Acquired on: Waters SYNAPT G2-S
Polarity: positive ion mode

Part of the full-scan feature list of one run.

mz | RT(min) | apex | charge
491.270 | 5.84 | 6.0e2 | -
147.009 | 5.91 | 1.2e3 | -
491.277 | 5.96 | 5.8e2 | -
421.232 | 6.03 | 5.5e2 | -
491.272 | 6.11 | 7.0e2 | -
229.047 | 6.13 | 1.7e3 | -
421.232 | 6.13 | 5.6e2 | -
147.009 | 6.31 | 1.1e3 | -
421.230 | 6.34 | 5.4e2 | -
421.231 | 6.54 | 5.5e2 | -
447.250 | 6.58 | 7.3e2 | -
421.230 | 6.80 | 6.0e2 | -
448.247 | 6.84 | 5.7e2 | -
446.265 | 6.85 | 6.5e2 | -
477.254 | 6.95 | 5.7e2 | -
492.273 | 7.05 | 5.9e2 | 1
448.252 | 7.06 | 5.8e2 | -
447.247 | 7.15 | 1.8e3 | 1
229.048 | 7.18 | 9.2e2 | 1
147.009 | 7.20 | 6.5e2 | -
491.273 | 7.23 | 1.6e3 | -
477.256 | 7.24 | 6.0e2 | -
147.009 | 7.38 | 5.6e2 | -
492.274 | 7.44 | 6.0e2 | -
448.249 | 7.44 | 8.2e2 | -
448.250 | 7.49 | 7.8e2 | -
448.247 | 7.53 | 6.3e2 | 1
477.256 | 7.56 | 6.0e2 | -
448.251 | 7.58 | 8.1e2 | -
446.258 | 7.59 | 7.1e2 | -
477.256 | 7.63 | 5.3e2 | -
520.324 | 7.64 | 5.4e2 | 1
448.248 | 7.66 | 7.9e2 | 1
229.048 | 7.67 | 6.9e2 | -
292.136 | 7.67 | 5.3e2 | -
229.048 | 7.73 | 5.9e2 | -
492.274 | 7.78 | 5.5e2 | -
492.273 | 7.86 | 7.1e2 | -
291.133 | 7.88 | 1.7e3 | -
477.255 | 7.88 | 7.4e2 | -
